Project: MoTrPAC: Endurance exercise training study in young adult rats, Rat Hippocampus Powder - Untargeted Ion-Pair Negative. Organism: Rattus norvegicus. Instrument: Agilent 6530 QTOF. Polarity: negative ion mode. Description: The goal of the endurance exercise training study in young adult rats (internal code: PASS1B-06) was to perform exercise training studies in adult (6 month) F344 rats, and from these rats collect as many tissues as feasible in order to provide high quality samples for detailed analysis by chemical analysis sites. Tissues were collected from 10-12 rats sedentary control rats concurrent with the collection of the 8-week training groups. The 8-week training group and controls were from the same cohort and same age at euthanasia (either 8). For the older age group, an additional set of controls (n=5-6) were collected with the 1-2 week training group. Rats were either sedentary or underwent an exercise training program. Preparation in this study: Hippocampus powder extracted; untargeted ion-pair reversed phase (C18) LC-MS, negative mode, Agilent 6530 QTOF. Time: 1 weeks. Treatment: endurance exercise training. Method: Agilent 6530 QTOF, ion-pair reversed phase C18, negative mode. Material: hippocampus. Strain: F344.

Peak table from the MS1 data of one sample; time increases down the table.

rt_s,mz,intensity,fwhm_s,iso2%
563,810.167,1.2e3,5,-
563,1178.122,1.1e3,4,-
563,806.107,1.1e3,9,-
564,981.085,3.4e3,10,-
564,778.045,2.4e3,8,16
565,643.117,3.0e3,7,-
565,819.073,2.8e3,8,17
566,535.038,4.2e3,8,-
566,994.117,2.1e3,9,25
566,841.057,1.3e3,10,-
567,1016.097,2.0e3,12,-
567,1142.111,1.0e3,7,-
568,931.161,3.5e3,5,-
568,953.134,2.3e3,12,30
568,742.115,2.1e3,8,-
568,732.069,2.0e3,6,-
568,890.136,1.2e3,7,-
569,1095.044,3.4e3,14,-
569,130.051,1.9e3,13,-
569,1023.117,1.8e3,12,-
569,1038.080,1.2e3,10,-
570,499.130,2.4e3,6,-
570,580.057,1.6e3,12,-
570,782.138,1.5e3,8,-
570,718.142,1.0e3,6,-
571,521.106,3.3e3,11,-
571,759.113,1.5e3,9,-
571,505.062,1.5e3,7,-
571,752.133,1.1e3,9,-
571,1195.143,1.0e3,5,-
571,645.097,9.9e2,5,-
572,1022.112,4.3e3,16,-
572,387.043,2.7e3,9,-
572,740.115,1.7e3,9,-
572,976.116,1.4e3,14,-
572,937.149,1.4e3,6,-
572,1044.098,1.4e3,9,-
572,602.039,1.2e3,12,-
572,998.099,1.1e3,11,-
573,686.123,4.7e3,9,-
573,1028.107,4.1e3,4,-
573,415.035,3.9e3,8,-
573,1004.117,3.5e3,6,-
573,1000.109,3.2e3,6,-
573,1177.153,1.7e3,5,-
573,1026.100,1.6e3,6,-
573,688.057,1.4e3,17,-
573,710.041,1.4e3,7,-
573,831.078,1.3e3,8,-
573,907.072,1.1e3,5,-
573,457.100,1.0e3,6,-
574,435.121,2.1e3,8,-
574,543.087,1.6e3,10,-
574,409.021,1.3e3,9,-
574,385.086,1.1e3,5,-
574,1042.079,1.0e3,4,-
575,653.079,2.9e3,4,-
575,708.104,1.5e3,9,-
575,478.028,1.2e3,7,-
575,618.084,9.8e2,5,-
575,610.059,9.7e2,9,-
576,456.049,4.4e3,5,-
576,675.061,1.9e3,4,-
576,415.096,1.9e3,5,-
576,273.965,1.4e3,4,-
576,450.031,1.2e3,6,-
576,673.052,9.7e2,5,-
577,974.108,2.0e3,4,-
577,1169.129,1.9e3,5,-
577,996.088,1.3e3,6,-
577,281.001,1.0e3,11,-
578,777.076,4.7e3,5,-
578,392.113,2.0e3,5,-
578,1147.144,1.8e3,6,-
578,862.056,1.4e3,7,-
578,906.123,1.2e3,9,-
578,905.129,1.2e3,11,-
579,834.088,3.5e3,5,-
579,497.103,3.3e3,6,-
579,1183.078,3.0e3,5,-
579,856.070,2.9e3,6,-
579,878.051,2.0e3,5,-
579,963.152,1.7e3,6,-
579,832.031,1.7e3,7,-
579,228.998,1.6e3,5,-
579,961.082,1.5e3,7,-
579,678.026,1.4e3,4,-
579,662.049,1.4e3,7,-
579,939.107,1.3e3,7,-
579,928.109,9.6e2,10,-
580,687.050,4.4e3,8,-
580,810.051,3.2e3,6,-
580,1084.090,2.0e3,5,-
580,1067.035,1.7e3,6,-
580,1106.073,1.7e3,5,-
580,639.045,1.3e3,5,-
580,426.029,1.0e3,8,-
581,1045.052,4.7e3,6,18
581,718.041,3.1e3,5,-
581,135.030,2.9e3,7,-
581,1108.091,2.5e3,6,-
581,682.128,2.0e3,15,-
581,968.044,1.8e3,4,-
581,740.024,1.4e3,4,-
581,825.123,1.3e3,4,-
581,1131.081,1.2e3,4,-
581,917.127,1.2e3,5,-
581,845.038,1.1e3,7,-
582,590.091,4.3e3,7,-
582,962.067,3.1e3,5,16
582,526.996,2.6e3,8,-
582,801.077,2.3e3,6,-
582,672.021,2.0e3,6,-
582,1152.053,1.9e3,5,-
582,1006.030,1.5e3,5,-
582,823.058,1.4e3,6,-
582,694.001,1.1e3,5,-
583,207.015,3.4e3,7,-
583,929.007,3.0e3,6,-
583,548.976,1.9e3,5,-
583,138.971,1.8e3,7,-
583,325.071,9.6e2,9,-
584,504.078,4.6e3,5,-
584,678.097,3.4e3,7,-
584,463.999,3.1e3,7,-
584,889.983,2.0e3,5,-
584,146.967,1.7e3,8,-
584,424.975,1.6e3,8,-
584,628.012,1.5e3,4,-
584,487.972,1.4e3,6,-
584,160.044,1.3e3,6,-
584,378.096,1.2e3,6,-
584,115.004,1.2e3,6,-
584,649.990,1.0e3,3,-
585,806.997,1.3e3,6,-
585,984.386,9.6e2,6,-
587,1185.090,4.2e3,6,22
587,61.989,4.1e3,12,-
587,827.046,2.5e3,6,-
587,59.015,2.3e3,7,-
587,119.036,1.7e3,5,-
587,195.993,1.7e3,6,-
587,184.986,1.6e3,7,-
587,539.986,1.5e3,6,-
587,928.061,1.4e3,5,-
587,282.953,1.4e3,8,-
587,561.966,1.2e3,6,-
588,959.983,2.9e3,4,-
588,938.005,1.6e3,4,-
588,708.142,1.4e3,6,-
588,369.277,1.2e3,9,-
590,696.143,3.4e3,10,-
590,904.016,2.9e3,3,-
590,806.048,2.8e3,6,-
590,1129.121,2.8e3,3,-
590,1068.119,2.0e3,4,-
590,540.055,1.6e3,8,-
590,1180.030,1.2e3,5,-
590,828.044,1.2e3,5,-
590,914.357,1.2e3,4,-
590,850.110,1.1e3,4,-
591,194.928,4.1e3,8,-
591,1146.056,3.5e3,8,-
591,1104.046,3.3e3,5,-
591,771.077,2.3e3,4,-
591,1102.082,1.6e3,4,-
592,798.934,2.3e3,7,-
592,1135.106,1.9e3,10,-
592,641.204,1.6e3,8,-
592,360.971,1.5e3,11,-
592,1064.040,1.2e3,4,-
592,662.103,1.0e3,5,-
593,523.991,4.0e3,7,-
593,722.950,3.4e3,8,-
593,782.015,2.6e3,6,-
593,885.967,2.4e3,7,-
593,436.957,2.4e3,7,-
593,1042.057,2.1e3,7,-
593,1084.917,1.5e3,7,-
593,907.948,1.4e3,8,-
593,716.936,1.1e3,6,-
593,741.996,1.0e3,10,-
594,1081.991,3.1e3,4,-
595,685.005,3.7e3,7,-
595,912.076,3.5e3,7,-
595,720.011,3.3e3,8,-
595,345.009,2.7e3,6,-
595,1134.018,2.5e3,8,-
595,807.045,2.5e3,8,-
595,1046.982,2.1e3,8,-
595,1143.977,2.0e3,7,-
595,441.041,1.9e3,8,-
595,681.071,1.7e3,8,-
595,905.964,1.5e3,7,-
595,1147.045,1.3e3,9,-
595,1056.926,1.2e3,6,-
595,736.007,1.1e3,7,-
595,773.081,1.1e3,17,-
595,706.991,1.0e3,7,-
596,1169.022,1.0e3,10,-
597,368.999,3.0e3,5,-
597,1136.027,2.4e3,6,-
597,1171.965,1.9e3,10,-
597,868.070,1.7e3,8,-
597,739.005,1.4e3,6,-
597,594.059,1.3e3,11,-
597,999.232,1.1e3,7,-
597,1130.089,1.0e3,6,-
598,1158.005,4.5e3,7,-
598,1088.004,4.0e3,6,-
598,818.010,3.6e3,7,-
598,1120.029,3.0e3,6,-
598,682.957,2.9e3,5,-
598,1142.012,2.7e3,4,-
598,730.979,2.3e3,6,-
598,530.007,1.9e3,17,-
598,714.984,1.7e3,7,-
598,1179.986,1.7e3,4,-
598,893.896,1.4e3,4,-
598,918.997,1.4e3,13,-
598,612.011,1.4e3,8,-
598,697.183,1.3e3,5,-
598,1000.966,1.1e3,4,-
598,934.058,9.7e2,12,-
598,912.984,9.7e2,8,-
599,1109.985,4.0e3,5,-
599,1175.037,3.5e3,5,-
599,1163.993,1.6e3,4,-
599,674.990,1.5e3,7,-
599,1131.972,1.4e3,5,-
599,670.961,1.4e3,13,-
599,831.965,1.3e3,11,-
599,723.012,1.3e3,4,-
599,823.998,1.2e3,5,-
599,986.101,1.2e3,5,-
599,552.997,1.1e3,6,-
599,1069.991,1.1e3,4,-
600,769.989,3.1e3,6,-
600,1197.021,2.4e3,6,-
600,802.014,2.2e3,7,-
600,353.005,1.9e3,6,-
600,791.975,1.2e3,6,-
600,695.949,1.2e3,6,-
600,1123.998,1.1e3,4,-
600,1102.017,1.0e3,6,-
600,642.965,1.0e3,4,-
601,518.086,1.6e3,7,-
601,891.019,1.3e3,7,-
601,673.968,9.7e2,8,-
602,405.029,3.6e3,5,-
602,485.102,1.7e3,14,-
602,513.004,1.4e3,5,-
602,435.957,1.1e3,5,-
602,1132.993,1.0e3,5,-
603,869.046,1.7e3,15,-
603,594.005,1.7e3,4,-
603,674.083,1.6e3,10,-
604,532.982,2.3e3,17,-
604,604.106,2.0e3,7,-
604,683.215,1.2e3,9,-
605,662.157,4.3e3,7,-
605,442.017,1.1e3,23,-
607,720.144,2.1e3,10,-
609,803.841,1.1e3,7,-
611,744.126,1.6e3,7,-
612,722.949,2.9e3,6,-
612,1040.964,2.2e3,5,-
612,1062.945,1.6e3,7,-
612,744.931,1.2e3,9,-
612,914.886,1.1e3,5,-
613,404.131,4.3e3,6,-
613,766.110,1.6e3,7,-
613,426.111,1.6e3,7,-
613,390.115,1.3e3,9,-
613,867.965,1.3e3,9,-
613,612.147,1.1e3,27,-
613,1018.982,1.0e3,6,-
614,360.971,1.6e3,8,-
614,845.989,1.1e3,8,-
615,762.168,2.7e3,8,26
616,957.971,3.2e3,4,-
616,435.138,2.2e3,5,-
616,457.121,1.6e3,6,-
616,806.043,1.5e3,6,-
616,762.085,1.1e3,5,-
616,784.150,1.1e3,8,-
616,463.073,1.1e3,5,-
616,384.044,9.7e2,9,-
617,217.065,3.4e3,6,-
617,1051.946,2.8e3,3,-
617,996.010,2.7e3,3,-
617,726.171,2.2e3,7,-
617,1062.018,2.2e3,5,-
617,1064.997,1.4e3,3,-
617,406.045,1.3e3,7,-
617,381.071,1.0e3,6,-
618,909.376,2.6e3,7,24
618,299.068,2.1e3,7,-
618,444.070,2.1e3,6,-
618,302.043,2.0e3,7,-
619,387.024,1.4e3,7,-
619,527.971,1.3e3,15,-
620,734.159,1.4e3,11,-
621,61.989,4.5e3,20,-
621,124.984,1.2e3,4,-
621,890.288,1.1e3,6,-
622,705.149,2.3e3,7,-
622,495.022,2.1e3,6,-
622,517.003,1.4e3,8,-
622,346.056,1.3e3,8,-
622,796.057,1.3e3,9,-
622,1032.219,9.9e2,5,-
623,1043.157,3.1e3,7,-
623,963.193,2.8e3,5,-
623,717.085,2.0e3,9,-
623,572.218,1.8e3,6,-
623,432.025,1.8e3,3,-
623,774.075,1.5e3,7,-
623,640.123,1.4e3,6,-
623,711.107,1.2e3,6,-
624,695.103,4.7e3,8,-
624,941.213,4.3e3,5,-
624,650.146,4.2e3,7,-
624,752.094,4.0e3,7,-
624,1078.168,3.9e3,7,23
624,289.068,3.6e3,5,-
624,128.036,3.4e3,4,-
624,749.113,3.0e3,7,-
624,637.123,2.6e3,5,-
624,1022.174,2.1e3,7,-
624,1180.114,1.9e3,7,-
624,771.097,1.6e3,5,-
624,271.058,1.6e3,4,-
624,1037.146,1.4e3,7,-
624,969.148,1.4e3,6,-
624,1100.150,1.3e3,7,-
624,1094.158,1.2e3,5,-
624,1196.110,1.2e3,8,-
624,423.037,1.2e3,6,-
624,1009.237,1.1e3,5,-
624,1059.135,1.1e3,7,-
625,832.062,4.5e3,7,-
625,949.212,4.1e3,5,14
625,1056.185,3.8e3,6,18
625,96.010,3.7e3,5,-
625,933.244,3.2e3,5,-
625,730.113,3.2e3,6,-
625,1158.135,3.1e3,6,23
625,1075.184,3.1e3,6,-
625,665.064,2.8e3,8,-
625,146.047,2.7e3,5,-
625,1015.163,2.7e3,6,-
625,991.134,2.6e3,6,-
625,727.131,2.3e3,8,-
625,1188.442,2.3e3,6,-
625,1053.200,2.1e3,7,-
625,1174.129,1.9e3,7,-
625,976.218,1.9e3,7,-
625,401.057,1.9e3,7,-
625,643.078,1.8e3,7,-
625,1097.169,1.8e3,6,-
625,689.089,1.7e3,5,-
625,998.199,1.6e3,5,-
625,429.051,1.5e3,10,-
625,68.079,1.5e3,7,-
625,1031.218,1.4e3,7,-
625,1166.459,1.4e3,5,-
625,840.389,1.4e3,5,-
625,862.370,1.2e3,7,-
625,812.153,1.1e3,5,-
625,550.108,1.1e3,6,-
625,672.131,1.0e3,8,-
625,626.145,9.7e2,7,-
626,68.162,3.2e3,6,-
626,790.171,2.8e3,7,-
626,848.057,2.8e3,7,-
626,68.328,2.4e3,6,-
626,68.245,2.3e3,8,-
626,823.153,2.0e3,7,-
626,845.134,1.4e3,10,-
626,407.070,1.2e3,6,-
626,68.411,1.2e3,6,-
626,95.348,1.1e3,6,-
626,798.341,1.1e3,6,-
626,937.215,1.0e3,8,-
626,95.256,1.0e3,5,-
627,70.162,1.2e3,7,-
627,67.995,1.0e3,4,-
628,1013.179,2.5e3,6,-
629,1136.193,3.5e3,4,-
629,1035.162,1.4e3,6,-
629,791.169,9.7e2,9,-
630,587.098,1.8e3,7,-
630,743.026,1.2e3,11,-
631,693.190,3.5e3,6,-
631,709.089,2.8e3,6,-
631,854.085,2.4e3,7,-
631,237.008,1.5e3,4,-
631,833.107,1.4e3,6,-
632,61.989,4.3e3,12,-
